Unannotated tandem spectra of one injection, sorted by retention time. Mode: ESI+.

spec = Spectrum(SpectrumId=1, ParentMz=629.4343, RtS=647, mz=np.array([629.4337,447.2950,621.4229,563.3779,505.3366,389.2511,319.1887,117.0924,174.0728,232.1145,438.2904,622.4287,467.3135,471.3832,380.2479,409.2683,525.3516,175.1333,313.1996,496.3315,331.2114,261.1346,186.1246,249.0631,307.1065,175.0712,233.1121,448.2939,203.0937,409.7735,506.3393,247.0477,371.2423,627.4673,155.0798,351.2266]), i=np.array([100,17,15,13,13,12,10,9,8,8,8,8,7,7,7,6,6,6,6,6,6,6,6,5,5,5,5,5,5,4,4,4,4,4,4,4]))

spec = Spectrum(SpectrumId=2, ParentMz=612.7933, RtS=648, mz=np.array([108.0870,117.0919,175.1345,87.0458,157.1233,389.2525,447.2967,137.1077,115.0762,505.3358,166.1292,233.1750,99.0811,301.1800,563.3804,329.2097,331.2128,333.2045,506.3436,371.2390,195.1490,313.1995,101.0970,448.3001,81.0320,59.0526,330.2160,79.0644,609.3381,429.2816,159.1389,176.1395,118.0968,177.1172,215.1527,133.0848]), i=np.array([100,82,65,63,60,55,50,49,45,37,34,34,32,31,30,20,18,18,18,17,17,15,14,13,12,12,11,10,10,10,9,9,8,8,8,8]))

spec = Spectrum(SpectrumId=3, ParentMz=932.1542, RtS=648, mz=np.array([932.1548,621.4198,447.2935,563.3795,737.5048,186.1255,679.4630,505.3375,389.2543,795.5518,117.0922,175.1339,157.1053,853.5948,157.1230,233.1769,99.0814,206.1405,911.6344,564.3817,215.1487,622.4233,738.5102,244.1652,929.6849,680.4642,796.5516,115.0768,87.0455,929.1790,912.6421,313.1986,506.3347,854.5941,273.1921,331.2122]), i=np.array([100,10,8,8,7,7,6,6,6,6,6,6,5,5,4,4,4,3,3,3,3,3,3,3,3,3,3,2,2,2,2,2,2,2,2,2]))

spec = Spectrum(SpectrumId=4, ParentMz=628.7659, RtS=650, mz=np.array([628.7662,621.4222,447.2977,389.2502,505.3370,117.0915,232.1158,249.0651,563.3850,203.0950,438.2897,175.1325,261.1388,264.2704,467.3086,313.2013,496.3331,319.1876,307.1071,351.2288,155.0795,174.0714,409.2672,622.4218,625.5022,467.8090,365.1480,380.2485,186.1262,448.3006,331.2115,390.2557,371.2416,564.3801,209.0316,496.8384]), i=np.array([100,9,9,9,9,8,7,6,6,6,6,5,5,5,4,4,4,4,4,4,4,4,4,4,4,3,3,3,3,3,3,3,3,3,3,3]))

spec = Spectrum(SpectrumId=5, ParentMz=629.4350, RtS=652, mz=np.array([629.4352,343.2269,117.0922,447.2937,389.2519,505.3369,627.4948,563.3773,621.4199,409.2650,467.3110,115.0765,249.0655,175.1335,99.0821,203.0927,233.1732,331.2086,448.2970,186.1255,380.2487,371.2404,438.2800,264.2667,174.0749,313.2032,467.8114,344.2288,157.1229,429.2862,207.0177,232.1148,261.1382,345.2024,496.3233,204.0903]), i=np.array([100,34,20,19,18,17,17,13,13,10,9,9,9,8,8,7,7,7,7,6,6,6,6,6,6,6,6,6,5,5,5,5,5,5,5,5]))

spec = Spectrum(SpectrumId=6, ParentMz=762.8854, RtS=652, mz=np.array([447.2946,117.0919,438.2900,525.3536,563.3797,409.2716,467.3106,679.4660,438.7960,621.4243,389.2516,737.5051,467.8137,186.1259,505.3384,380.2455,175.1330,496.3327,115.0767,233.1755,313.1976,99.0823,157.1235,554.3780,496.8329,448.3042,554.8762,525.8580,351.2249,371.2472,583.4001,215.1472,322.2104,247.8265,409.7709,331.2100]), i=np.array([100,91,88,74,73,73,71,70,63,63,61,60,58,55,55,51,49,48,44,41,37,35,35,34,34,33,32,30,27,27,26,26,25,25,25,23]))

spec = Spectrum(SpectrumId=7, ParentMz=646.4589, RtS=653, mz=np.array([231.9429,156.9921,254.9600,621.4238,213.9320,505.3380,389.2502,447.2961,236.9473,115.9650,117.0917,563.3766,133.9762,467.3103,380.2483,409.2730,215.9279,445.2780,438.2916,115.0762,467.8143,496.3318,175.1328,117.9597,337.1092,233.9396,186.1248,238.9416,256.9545,361.2376,423.2570,564.3831,351.2301,158.9863,135.9697,409.7685]), i=np.array([100,71,59,59,56,54,53,52,41,41,40,39,38,37,35,35,34,34,33,30,29,28,27,26,26,26,24,23,23,23,22,22,21,21,21,20]))

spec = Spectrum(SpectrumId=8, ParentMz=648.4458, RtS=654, mz=np.array([648.4462,231.9427,213.9335,156.9910,337.1050,447.2938,254.9592,389.2536,438.2917,115.9652,563.3815,505.3369,409.2713,621.4142,215.9282,117.0922,203.0960,467.3127,496.3345,645.5109,361.2379,236.9462,117.9596,380.2507,313.2037,233.9388,133.9757,256.9572,371.2440,622.4181,503.3239,232.1163,525.3513,175.1342,365.1483,467.8168]), i=np.array([100,16,13,11,11,11,10,9,8,8,8,7,7,7,7,6,6,5,5,5,5,5,5,5,5,5,4,4,4,4,4,4,4,3,3,3]))

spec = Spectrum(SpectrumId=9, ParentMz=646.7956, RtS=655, mz=np.array([231.9435,447.2938,505.3378,563.3779,213.9329,389.2530,361.2379,621.4209,467.3118,156.9916,117.0918,496.3313,115.9647,438.2902,175.1361,254.9589,409.2686,233.9378,115.0774,380.2490,622.4216,236.9468,409.7715,371.2451,133.9750,186.1243,233.1745,157.1208,506.3362,313.2000,525.3523,117.9599,99.0807,215.9273,643.4985,337.1053]), i=np.array([100,99,85,70,65,65,61,55,54,52,52,49,48,46,43,43,40,40,36,33,31,29,28,28,28,28,27,25,25,24,24,24,23,22,22,22]))

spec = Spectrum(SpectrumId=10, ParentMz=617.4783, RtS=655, mz=np.array([333.2051,540.0084,477.9918,558.0182,617.4814,334.2085,475.9948,393.9705,455.9892,415.9728,413.9772,331.9529,351.9630,457.9828,615.4693,290.9263,353.9572,245.9399,289.9376,541.0086,125.9928,291.9375]), i=np.array([100,85,39,38,34,25,17,16,16,15,12,10,6,5,5,4,4,4,4,3,3,3]))

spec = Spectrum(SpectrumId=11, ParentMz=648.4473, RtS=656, mz=np.array([648.4474,447.2953,505.3376,409.2700,563.3792,621.4241,389.2523,231.9415,438.2873,117.0922,467.3131,380.2471,496.3349,213.9326,337.1052,186.1264,254.9590,115.9646,203.0933,467.8127,156.9903,175.1337,236.9469,351.2279,622.4244,99.0811,174.0733,554.3776,503.3216,157.1046,445.2825,331.2102,564.3860,525.8554,409.7704,525.3555]), i=np.array([100,11,10,8,8,8,8,7,7,6,6,6,5,5,5,4,4,4,4,4,4,4,3,3,3,3,3,3,3,3,3,3,3,3,3,3]))

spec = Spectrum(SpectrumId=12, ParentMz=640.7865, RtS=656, mz=np.array([447.2965,505.3372,317.1729,117.0918,389.2527,409.2717,438.2891,175.1339,621.4276,467.3132,563.3807,496.3297,380.2516,115.0764,638.0951,638.4312,525.3500,445.2806,409.7708,157.1050,186.1249,438.7917,233.1763,313.1998,448.3001,503.3199,331.2083,387.2337,351.2246,496.8356,554.3787,467.8176,390.2561,157.1211,622.4193,561.3629]), i=np.array([100,70,65,64,64,51,50,50,49,48,47,37,36,35,35,33,28,28,28,27,27,26,25,25,23,22,22,22,21,21,21,21,21,21,20,20]))

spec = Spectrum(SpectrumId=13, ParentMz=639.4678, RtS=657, mz=np.array([447.2964,117.0920,389.2546,438.2901,409.2709,467.3130,505.3340,175.1341,621.4240,496.3315,563.3769,157.1229,317.1744,115.0763,380.2482,351.2285,445.2800,409.7695,525.3556,371.2446,525.8570,233.1770,342.2231,186.1245,313.2026,467.8120,438.7951,108.0875,429.2874,554.3770,390.2558,506.3433,157.1064,331.2115,448.2986,87.0451]), i=np.array([100,92,88,87,81,71,71,64,56,53,46,42,42,39,39,38,36,34,33,33,32,31,30,30,30,30,29,28,25,23,22,22,22,22,21,21]))

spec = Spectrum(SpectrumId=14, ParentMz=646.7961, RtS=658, mz=np.array([447.2946,505.3360,621.4218,117.0920,389.2508,563.3795,438.2914,467.3117,175.1345,496.3339,409.2708,380.2487,231.9416,351.2292,213.9316,371.2438,157.1232,313.2010,157.1045,496.8338,409.7711,186.1247,203.0949,331.2101,156.9923,115.0761,525.3550,438.7939,233.1767,254.9588,448.2985,554.3798,506.3383,564.3843,236.9488,317.1765]), i=np.array([100,87,77,64,62,58,56,49,49,45,44,41,36,33,27,27,26,26,26,25,25,25,24,24,24,24,23,22,22,22,21,20,20,19,18,18]))

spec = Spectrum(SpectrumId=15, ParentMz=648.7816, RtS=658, mz=np.array([648.7829,447.2966,505.3405,389.2532,438.2922,621.4232,563.3814,409.2699,467.3102,380.2462,117.0916,337.1071,313.2010,467.8156,496.3346,231.9431,371.2422,331.2098,351.2296,622.4271,186.1256,232.1151,249.0637,438.7912,525.3550,174.0723,409.7717,213.9320,506.3394,175.1339,496.8331,99.0803,448.2949,554.3719,429.2846,233.1760]), i=np.array([100,14,12,12,11,11,10,9,9,7,7,6,6,6,6,5,5,5,5,5,4,4,4,4,4,4,4,4,4,4,4,3,3,3,3,3]))

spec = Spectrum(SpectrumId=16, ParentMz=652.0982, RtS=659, mz=np.array([648.7815,648.4474,649.1168,649.4524,563.3818,174.0735,337.1066,249.0636,648.1144,505.3377,203.0940,621.4203,232.1139,209.0320,423.1923,307.1039,365.1486,447.2950,369.2437,155.0805,247.0506,649.7814,261.1356,597.3159,539.2722,481.2310,204.0920,251.0604,290.1570,305.0903,262.1316,367.1408,175.0703,622.4266]), i=np.array([100,87,59,22,10,9,9,9,8,8,8,8,7,7,6,6,6,6,5,5,5,5,5,5,5,5,4,4,4,4,4,3,3,3]))

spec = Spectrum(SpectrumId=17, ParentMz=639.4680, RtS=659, mz=np.array([447.2933,389.2538,505.3378,438.2903,117.0920,409.2678,467.3113,380.2497,175.1336,563.3823,621.4216,351.2276,115.0761,157.1065,233.1759,438.7938,496.3327,313.2004,371.2430,390.2562,331.2109,467.8155,409.7665,525.8592,99.0816,157.1223,448.3001,506.3404,380.7513,186.1243,429.2880,525.3532,496.8389,215.1453,503.3226,554.3838]), i=np.array([100,70,67,59,59,54,54,46,43,42,37,35,32,29,27,27,26,26,25,22,21,21,20,20,19,18,17,17,17,17,16,16,16,15,14,14]))

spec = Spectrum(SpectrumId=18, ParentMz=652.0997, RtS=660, mz=np.array([648.7818,648.4476,649.1161,203.0941,649.4501,232.1148,337.1060,174.0739,249.0630,365.1482,563.3792,307.1067,505.3361,423.1885,621.4218,447.2973,481.2332,247.0495,175.0717,539.2739,261.1345,389.2528,209.0315,649.7855,155.0794,233.1131,305.0915,367.1445,648.1105,231.1150,309.1053,251.0608,207.0166,369.2405,99.0804,117.0908]), i=np.array([100,79,52,23,22,20,17,15,14,14,14,13,12,12,11,11,10,10,9,9,9,8,8,8,8,8,7,7,7,6,6,6,6,6,6,6]))

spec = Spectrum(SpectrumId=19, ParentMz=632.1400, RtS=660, mz=np.array([108.0872,117.0916,175.1341,87.0453,505.3375,157.1238,99.0799,233.1758,115.0764,137.1078,166.1295,447.2944,195.1501,389.2491,629.4912,621.4260,563.3770,630.4896,390.2566,176.1360,331.2128,313.2013,345.2438,186.1267,215.1449,487.3279,564.3867,317.1756,291.2209,345.2060,603.4105,319.1909,59.0520,445.2810,118.0960,545.3611]), i=np.array([100,73,53,47,40,38,37,34,34,30,30,25,23,22,18,18,17,15,14,13,13,11,10,10,10,9,9,9,9,9,8,8,8,8,7,7]))

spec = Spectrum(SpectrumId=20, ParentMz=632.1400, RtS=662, mz=np.array([108.0876,117.0922,157.1228,175.1342,87.0455,389.2527,115.0769,447.2967,137.1075,505.3417,166.1289,233.1749,99.0809,563.3751,621.4189,629.4829,345.2079,195.1507,186.1252,81.0333,345.2425,371.2422,291.2184,317.1744,429.2838,215.1658,79.0680,195.8063,448.2975,177.1200,506.3365,622.4297,545.3709,215.1457,487.3260,173.1195]), i=np.array([100,83,69,56,51,43,41,40,39,36,35,33,27,25,24,18,15,15,15,14,14,14,13,13,12,11,11,10,10,10,9,8,8,8,8,8]))

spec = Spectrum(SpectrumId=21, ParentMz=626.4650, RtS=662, mz=np.array([623.0346,624.0380,541.0110,117.0929,559.0211,87.0438,622.0347,175.1335]), i=np.array([100,30,12,6,5,3,3,3]))

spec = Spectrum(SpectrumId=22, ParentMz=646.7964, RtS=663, mz=np.array([447.2950,621.4233,389.2538,563.3809,505.3379,117.0918,438.2907,409.2702,467.3121,175.1339,496.3329,380.2480,313.2002,409.7695,438.7925,186.1254,525.3554,331.2108,622.4272,351.2267,506.3390,157.1049,467.8146,174.0736,496.8336,371.2441,233.1772,380.7497,448.2987,525.8546,157.1230,231.9430,564.3832,554.3754,87.0457,99.0810]), i=np.array([100,85,82,75,75,63,55,50,48,48,43,42,34,32,32,29,29,29,26,26,24,24,24,23,23,22,21,20,20,18,18,17,16,16,16,16]))

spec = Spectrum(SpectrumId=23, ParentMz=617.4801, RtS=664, mz=np.array([333.2052,540.0095,477.9933,558.0211,475.9951,334.2075,393.9745,455.9921,413.9790,415.9739,331.2258,331.9563,351.9650,615.4996,309.2812,353.9564,614.4773,615.4648,289.9453,602.0237,329.9592,269.9443,395.9707,309.9528,332.2336,168.0058,330.2133,303.1958,331.1900,247.9341]), i=np.array([100,97,35,25,22,21,17,16,15,14,10,10,8,7,6,6,5,5,5,5,5,4,4,4,3,3,3,3,3,3]))

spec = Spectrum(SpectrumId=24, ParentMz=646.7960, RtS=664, mz=np.array([447.2960,389.2540,505.3366,621.4218,563.3801,438.2912,117.0920,409.2694,467.3132,380.2487,313.2009,175.1341,496.3339,525.3530,233.1761,331.2103,622.4260,496.8365,564.3837,409.7715,351.2281,186.1255,467.8145,438.7932,157.1047,371.2424,380.7521,342.2221,429.2851,157.1226,525.8572,99.0811,400.2643,554.3739,448.2993,231.9426]), i=np.array([100,99,91,89,73,70,68,67,55,54,45,44,40,33,33,32,30,30,28,28,28,28,25,25,24,23,23,21,21,21,21,20,20,19,19,19]))

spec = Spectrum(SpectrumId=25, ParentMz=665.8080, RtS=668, mz=np.array([447.2926,563.3765,389.2517,505.3388,663.4691,621.4230,117.0922,438.2916,409.2746,467.3116,175.1333,115.0760,380.2502,99.0818,525.3562,438.7909,365.1372,619.4097,503.3205,387.2392,445.2773,409.7697,622.4233,467.8187,554.3755,313.1992,325.2013,87.0453,351.2279,174.0731,506.3465,186.1225,371.2443,561.3624,157.1060,215.1462]), i=np.array([100,84,75,74,68,61,60,58,55,50,46,42,42,40,38,36,35,35,35,34,31,29,29,29,29,28,28,27,27,27,27,26,25,25,25,24]))

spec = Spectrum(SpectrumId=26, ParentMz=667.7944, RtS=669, mz=np.array([667.7962,505.3379,447.2944,563.3781,409.2706,389.2537,621.4252,115.0756,467.3135,438.2937,117.0921,380.2491,525.3539,496.3375,351.2294,325.2007,99.0825,438.7944,365.1365,175.1343,503.3142,622.4233,445.2810,387.2353,215.1484,525.8530,665.4370,467.8101,554.3766,561.3555,174.0731,157.1229,448.2991,331.2138,249.0616,371.2385]), i=np.array([100,9,9,9,8,8,7,6,5,5,5,5,5,5,4,4,4,4,4,4,4,3,3,3,3,3,3,3,3,3,3,3,3,3,3,3]))

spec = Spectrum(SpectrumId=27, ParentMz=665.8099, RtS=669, mz=np.array([447.2972,409.2693,621.4237,117.0911,505.3363,563.3801,438.2908,389.2534,467.3109,496.3312,115.0755,186.1250,438.7916,233.1767,445.2798,663.4711,525.3555,380.2475,365.1366,175.1329,387.2355,506.3411,554.3727,429.2824,437.2805,503.3208,157.1194,409.7693,561.3602,157.1075,325.2043,408.2636,448.2963,496.8342]), i=np.array([100,93,85,84,81,79,78,65,63,58,55,55,49,48,47,46,45,41,40,38,37,36,36,35,34,33,32,30,30,27,27,25,25,25]))

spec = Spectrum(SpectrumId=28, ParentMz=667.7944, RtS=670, mz=np.array([667.7953,447.2957,409.2711,467.3142,389.2536,505.3381,563.3840,621.4238,438.2904,380.2493,496.3326,117.0920,186.1245,175.1357,467.8176,438.7890,313.2008,409.7704,554.3734,496.8348,351.2268,371.2397,157.1228,115.0751,445.2798,365.1400,506.3405,665.4427,525.3585,387.2368,561.3618,448.2974,233.1761,331.2124,619.4069,622.4229]), i=np.array([100,10,8,8,7,7,7,7,6,5,5,5,5,4,4,4,4,4,3,3,3,3,3,3,3,3,3,3,2,2,2,2,2,2,2,2]))

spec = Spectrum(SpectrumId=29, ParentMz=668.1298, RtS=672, mz=np.array([668.1305,447.2956,409.2672,505.3373,389.2520,563.3796,621.4189,438.2918,467.3123,380.2484,467.8115,496.3331,175.1329,117.0919,409.7707,371.2438,351.2263,438.7932,525.3539,115.0760,448.2983,622.4224,186.1257,380.7510,313.1995,331.2138,583.3994,496.8329,233.1759,564.3834,365.1377,525.8574,429.2848,554.3766,232.1150,215.1460]), i=np.array([100,16,12,11,11,11,11,10,10,10,8,7,7,7,6,5,5,5,5,4,4,4,4,4,4,4,4,4,4,4,4,4,4,3,3,3]))

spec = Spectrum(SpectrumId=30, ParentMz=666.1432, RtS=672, mz=np.array([447.2935,438.2915,389.2534,505.3355,621.4230,563.3803,117.0919,409.2692,467.3109,380.2493,496.3323,175.1344,313.1989,525.3567,186.1255,622.4239,371.2443,438.7926,409.7712,233.1770,467.8152,351.2286,448.2995,331.2107,157.1046,115.0755,157.1222,380.7487,496.8322,108.0872,564.3831,503.3218,663.4623,365.1399,506.3378,554.3749]), i=np.array([100,85,79,78,71,68,65,61,59,49,48,48,35,34,33,31,29,29,29,28,27,27,26,26,24,24,23,23,22,22,21,21,20,20,20,19]))

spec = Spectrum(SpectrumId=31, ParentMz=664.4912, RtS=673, mz=np.array([447.2953,505.3386,389.2525,621.4221,409.2715,438.2900,117.0924,175.1332,563.3815,467.3152,380.2493,496.3337,186.1252,438.7937,525.3554,313.1981,157.1231,233.1773,564.3851,622.4239,467.8151,351.2260,506.3404,331.2100,115.0765,371.2436,503.3222,409.7711,554.3729,496.8342,380.7480,525.8538,448.3003,497.3373,99.0820,390.2571]), i=np.array([100,79,70,68,67,63,63,58,57,56,50,47,38,36,35,32,30,30,29,28,28,27,27,26,24,23,22,21,20,20,19,19,18,18,18,17]))

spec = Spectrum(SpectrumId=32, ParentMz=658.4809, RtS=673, mz=np.array([317.1737,447.2943,409.2697,438.2902,117.0910,505.3362,175.1336,389.2537,496.3335,467.3139,380.2488,563.3810,621.4247,409.7736,525.3526,313.2013,233.1761,351.2281,157.1228,438.7931,467.8109,157.1043,115.0765,186.1259,342.2224,503.3251,318.1759,448.2989,99.0811,371.2441,554.8745,564.3833,331.2083,380.7493,108.0867,525.8535]), i=np.array([100,75,71,65,54,52,51,51,50,50,43,39,38,38,38,32,31,28,26,25,25,22,22,21,21,20,20,18,18,18,17,17,17,17,17,16]))

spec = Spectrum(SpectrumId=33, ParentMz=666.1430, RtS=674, mz=np.array([447.2947,505.3372,389.2532,621.4208,117.0916,409.2697,438.2912,563.3782,467.3105,380.2478,496.3338,175.1329,496.8343,409.7720,99.0818,467.8145,438.7925,525.3540,313.1997,351.2277,186.1249,448.2952,331.2107,371.2436,506.3415,233.1748,157.1220,380.7507,564.3829,583.3962,554.3776,525.8562,622.4206,215.1459,429.2888,115.0756]), i=np.array([100,74,72,70,68,61,60,60,56,50,47,46,33,32,30,28,26,26,26,25,25,25,24,23,23,23,22,21,21,20,20,19,19,18,17,17]))

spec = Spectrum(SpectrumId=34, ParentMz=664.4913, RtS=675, mz=np.array([447.2950,563.3796,389.2518,621.4223,505.3375,409.2698,438.2918,117.0923,175.1339,467.3112,496.3338,380.2480,409.7720,438.7920,313.2000,525.3565,186.1253,496.8357,467.8123,525.8560,233.1754,351.2271,554.3758,99.0820,448.2970,371.2444,157.1047,157.1230,331.2122,622.4233,115.0772,380.7505,564.3851,342.2222,506.3412,351.7268]), i=np.array([100,75,74,74,73,73,70,58,56,53,52,47,39,35,33,33,33,31,30,27,27,25,24,24,24,23,23,23,23,23,22,22,21,21,21,20]))

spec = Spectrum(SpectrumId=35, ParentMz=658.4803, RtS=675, mz=np.array([389.2518,317.1738,447.2946,438.2878,467.3124,409.2698,175.1337,117.0917,380.2485,505.3354,496.3356,621.4222,525.3558,233.1751,409.7707,563.3804,157.1215,351.2267,186.1243,313.1997,438.7912,331.2095,496.8326,342.2196,554.3754,371.2432,467.8137,525.8561,115.0759,380.7520,157.1040,506.3412,503.3198,99.0816,448.2987,603.4121]), i=np.array([100,97,95,95,92,85,83,82,78,71,67,57,55,50,48,47,46,44,43,41,38,37,37,36,35,35,33,33,32,32,31,27,25,24,23,22]))

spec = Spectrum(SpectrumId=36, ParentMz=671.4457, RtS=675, mz=np.array([668.1298,667.7958,668.4647,668.7968,667.4594,669.1343,563.3796]), i=np.array([100,82,67,22,7,7,3]))

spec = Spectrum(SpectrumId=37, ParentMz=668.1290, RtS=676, mz=np.array([668.1296,447.2957,438.2903,505.3373,621.4219,389.2517,409.2698,563.3794,380.2500,467.3121,496.3337,525.3550,117.0919,438.7928,371.2438,409.7723,496.8353,175.1339,351.2279,313.2013,622.4266,186.1259,331.2107,467.8133,99.0818,554.3772,448.2979,157.1039,342.2214,380.7505,525.8572,506.3402,429.2847,233.1753,157.1227,564.3848]), i=np.array([100,12,11,10,10,10,10,9,9,8,8,6,6,5,5,4,4,4,4,4,4,4,3,3,3,3,3,3,3,3,3,3,3,3,3,2]))

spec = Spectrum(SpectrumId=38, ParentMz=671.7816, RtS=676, mz=np.array([668.1296,668.4639,668.7985,667.7971,669.1309,621.4219,203.0944,249.0627,505.3369,563.3782,232.1166,365.1497,669.4671,667.4672,361.2388,597.3149,174.0724,247.0473]), i=np.array([100,79,40,16,12,6,4,4,4,4,4,4,4,4,3,3,3,3]))

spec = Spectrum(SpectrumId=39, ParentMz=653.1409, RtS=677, mz=np.array([337.1055,108.0866,117.0919,175.1347,137.1074,157.1232,447.2943,233.1739,505.3361,166.1289,389.2524,115.0764,563.3827,87.0450,621.4233,99.0802,195.1497,338.1084,186.1236,331.2090,317.1737,291.2192,81.0332,651.5132,487.3296,448.2978,564.3821,101.0970,313.2021,390.2505,506.3447,619.4111,177.1194,401.2672,429.2860,215.1656]), i=np.array([100,88,76,67,41,39,35,33,31,28,28,27,27,25,23,20,18,17,15,15,13,11,11,11,10,10,9,9,9,9,9,9,8,8,8,7]))

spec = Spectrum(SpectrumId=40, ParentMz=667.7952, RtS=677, mz=np.array([667.7952,447.2950,505.3365,467.3131,438.2917,563.3806,621.4223,389.2525,380.2488,409.2693,117.0921,496.3332,175.1343,467.8144,525.3536,438.7916,409.7710,496.8343,371.2430,331.2127,351.2273,313.2002,622.4229,186.1251,448.2996,554.3764,564.3818,233.1761,506.3396,525.8563,342.2207,157.1223,99.0815,157.1048,429.2832,380.7499]), i=np.array([100,8,7,6,6,6,6,6,5,5,4,4,3,3,3,3,2,2,2,2,2,2,2,2,2,2,2,2,2,2,2,2,1,1,1,1]))

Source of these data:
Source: Homo sapiens
MS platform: maXis
Preparation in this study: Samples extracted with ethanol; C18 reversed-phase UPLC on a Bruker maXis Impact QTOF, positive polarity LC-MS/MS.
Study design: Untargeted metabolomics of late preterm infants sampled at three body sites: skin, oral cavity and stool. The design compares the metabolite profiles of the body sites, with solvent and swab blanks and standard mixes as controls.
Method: C18 RP-UPLC maXis Impact positive mode
Material: oral cavity swab
Clinical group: healthy late preterm infant
Accession: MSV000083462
